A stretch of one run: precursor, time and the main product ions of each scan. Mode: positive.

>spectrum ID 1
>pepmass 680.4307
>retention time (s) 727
M/Z,I(rel)
226.954,9
383.139,10
439.202,27
440.210,8
495.265,94
496.267,32
497.268,16
551.325,34
552.335,16
553.335,7
607.385,12
663.452,100
664.457,41
677.447,8
END

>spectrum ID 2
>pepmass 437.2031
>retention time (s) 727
M/Z,I(rel)
137.128,58
149.022,60
155.104,64
243.938,99
262.183,68
273.073,58
286.305,57
293.152,68
300.960,64
372.203,79
377.190,63
399.333,100
435.197,63
435.307,71
END

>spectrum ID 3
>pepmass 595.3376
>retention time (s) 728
M/Z,I(rel)
164.068,21
177.073,24
183.136,21
298.274,22
302.215,25
311.189,22
315.192,30
324.970,29
487.306,25
525.290,57
582.856,29
588.755,22
592.427,32
593.486,100
END

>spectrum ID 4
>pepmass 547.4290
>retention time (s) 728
M/Z,I(rel)
130.155,68
173.085,54
190.083,43
226.955,43
330.734,45
459.395,42
481.266,83
482.273,82
483.327,42
489.329,42
545.328,51
545.364,100
545.402,88
545.506,43
END

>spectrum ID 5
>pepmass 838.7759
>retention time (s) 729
M/Z,I(rel)
158.121,11
158.964,9
173.079,100
175.123,19
176.139,11
219.070,8
226.954,41
362.926,16
430.913,13
498.896,18
566.888,12
634.881,20
702.861,22
835.597,10
END

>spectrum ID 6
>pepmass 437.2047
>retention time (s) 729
M/Z,I(rel)
150.095,66
175.952,67
203.066,61
287.967,85
298.969,64
300.998,85
320.874,69
343.242,73
367.219,66
368.959,84
395.384,100
434.249,70
435.186,84
435.232,61
END

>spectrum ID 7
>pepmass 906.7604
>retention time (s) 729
M/Z,I(rel)
226.952,100
245.100,17
311.298,15
355.068,17
362.925,25
430.913,24
575.275,23
626.957,14
660.303,14
702.872,14
770.853,18
903.568,30
904.562,24
904.607,19
END

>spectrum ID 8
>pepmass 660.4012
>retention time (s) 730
M/Z,I(rel)
190.130,27
193.129,28
225.107,28
274.180,29
354.191,25
383.137,34
439.204,51
495.266,100
496.269,41
607.382,31
657.360,57
657.509,30
657.625,28
658.510,44
END

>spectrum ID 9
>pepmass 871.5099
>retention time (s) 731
M/Z,I(rel)
158.965,3
226.952,9
519.242,3
533.255,50
534.257,19
535.259,5
565.268,3
566.897,6
592.266,39
593.274,100
594.277,50
595.278,13
868.562,5
869.696,4
END

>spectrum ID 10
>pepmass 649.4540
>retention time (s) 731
M/Z,I(rel)
158.963,13
177.125,13
194.127,11
207.099,46
211.068,12
226.952,40
235.130,91
304.274,20
319.225,16
321.233,16
519.363,100
520.362,52
647.459,14
647.507,17
END

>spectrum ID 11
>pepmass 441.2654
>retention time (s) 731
M/Z,I(rel)
125.134,54
214.246,27
217.110,30
294.929,25
341.198,29
342.077,27
371.162,36
372.166,49
399.241,38
438.241,100
438.301,29
438.500,31
439.243,45
439.343,27
END

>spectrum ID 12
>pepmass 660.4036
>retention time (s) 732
M/Z,I(rel)
150.128,100
161.989,41
175.954,37
230.127,37
242.120,59
363.309,38
383.138,57
389.867,40
440.210,41
495.266,67
612.485,50
657.351,44
657.497,47
658.467,41
END

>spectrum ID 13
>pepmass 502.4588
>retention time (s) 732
M/Z,I(rel)
162.938,45
217.104,43
221.138,41
227.955,100
234.010,38
282.276,38
291.135,37
371.165,39
375.098,38
433.215,38
437.234,39
458.119,38
500.374,57
500.518,90
END

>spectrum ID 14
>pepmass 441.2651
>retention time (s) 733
M/Z,I(rel)
150.134,31
201.077,35
275.116,31
315.149,42
316.161,35
359.161,36
361.245,35
371.160,81
399.252,31
438.241,100
438.507,41
439.242,52
439.328,37
439.509,41
END

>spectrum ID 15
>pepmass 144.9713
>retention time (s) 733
M/Z,I(rel)
103.864,6
103.955,60
105.953,19
106.960,6
111.136,7
121.966,76
123.964,43
131.961,100
132.969,5
133.960,28
END

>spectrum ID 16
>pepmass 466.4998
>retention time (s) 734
M/Z,I(rel)
172.115,34
226.952,53
242.288,34
243.938,40
263.000,38
286.039,39
292.155,36
401.181,34
401.926,43
405.291,34
463.784,100
464.307,37
464.398,34
464.496,34
END

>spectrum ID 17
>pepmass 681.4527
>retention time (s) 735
M/Z,I(rel)
191.182,36
280.191,35
370.223,49
430.920,45
495.262,80
526.333,37
555.400,47
556.411,53
638.457,35
663.452,42
664.459,35
678.494,100
679.469,36
679.536,41
END

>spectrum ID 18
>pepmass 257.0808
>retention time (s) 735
M/Z,I(rel)
119.076,83
190.901,60
194.106,65
212.161,67
213.008,100
239.131,75
255.146,43
END

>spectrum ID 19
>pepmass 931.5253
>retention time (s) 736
M/Z,I(rel)
226.954,8
493.262,6
548.243,6
565.282,100
566.285,61
567.291,11
568.304,7
593.280,6
607.252,9
608.261,7
653.297,19
654.306,9
844.586,26
845.588,11
END

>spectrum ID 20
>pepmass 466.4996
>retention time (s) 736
M/Z,I(rel)
135.026,37
156.087,41
158.963,34
211.143,37
214.260,37
226.958,74
237.150,36
243.943,40
379.118,37
399.283,37
427.304,61
463.294,100
463.477,35
463.780,71
END

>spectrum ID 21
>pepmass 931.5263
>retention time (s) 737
M/Z,I(rel)
362.924,7
493.262,7
494.568,9
522.600,7
565.282,100
566.287,82
567.290,20
607.252,10
608.257,10
653.299,20
844.585,23
845.586,20
846.592,8
885.545,7
END

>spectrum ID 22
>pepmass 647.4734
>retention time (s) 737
M/Z,I(rel)
158.965,19
177.123,13
207.098,100
226.948,15
292.203,11
304.275,10
319.227,25
362.922,20
447.910,12
519.364,16
547.392,12
643.500,10
645.481,16
647.471,10
END

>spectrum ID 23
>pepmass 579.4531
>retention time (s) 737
M/Z,I(rel)
212.237,37
263.242,40
282.314,85
297.334,41
362.924,44
395.328,37
447.902,93
450.218,43
470.377,90
492.542,55
494.556,44
505.424,100
561.475,39
577.387,56
END

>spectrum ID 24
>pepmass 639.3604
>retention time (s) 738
M/Z,I(rel)
130.155,36
159.968,35
163.109,41
176.148,38
180.075,38
205.090,37
226.951,100
245.042,38
293.187,35
349.206,38
405.328,39
569.308,46
637.441,58
637.500,44
END

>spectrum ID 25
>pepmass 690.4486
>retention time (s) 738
M/Z,I(rel)
161.134,14
243.194,16
251.162,61
252.165,15
265.965,14
363.245,16
439.339,26
440.350,15
461.324,100
462.326,38
517.352,21
518.356,16
686.436,14
687.511,15
END

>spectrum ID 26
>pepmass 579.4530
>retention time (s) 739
M/Z,I(rel)
221.148,36
237.183,31
282.316,50
307.261,33
311.927,29
368.216,34
470.371,100
471.390,36
492.559,36
493.562,32
505.419,78
506.425,42
576.887,34
577.377,37
END

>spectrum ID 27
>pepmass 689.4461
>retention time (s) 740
M/Z,I(rel)
243.192,19
251.161,59
334.218,16
361.237,17
461.324,100
462.329,34
517.347,47
518.351,21
519.357,17
685.431,31
686.437,62
687.434,27
687.487,23
687.523,40
END

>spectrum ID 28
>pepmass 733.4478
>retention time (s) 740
M/Z,I(rel)
139.111,35
158.961,100
192.071,40
226.950,93
430.917,83
439.355,39
441.304,37
569.333,39
627.509,35
712.627,35
729.600,38
730.449,36
731.407,51
731.556,46
END

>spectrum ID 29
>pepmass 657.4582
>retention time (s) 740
M/Z,I(rel)
150.127,37
227.191,25
253.146,24
261.141,25
265.972,26
279.196,24
500.404,26
569.412,100
570.430,43
639.499,46
640.511,33
654.441,28
654.517,33
655.493,26
END

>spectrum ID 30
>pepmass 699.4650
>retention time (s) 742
M/Z,I(rel)
158.965,19
226.951,87
264.166,12
311.285,16
345.205,22
430.912,100
433.943,11
449.191,12
529.378,23
566.876,16
569.422,12
611.430,13
697.433,15
697.523,13
END

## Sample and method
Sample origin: Cyanobacteria
Acquired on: maXis
Preparation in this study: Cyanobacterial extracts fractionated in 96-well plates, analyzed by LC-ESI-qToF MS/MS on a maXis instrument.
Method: LC-ESI-qToF MS/MS, maXis
Data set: Cyanobacteria
Repository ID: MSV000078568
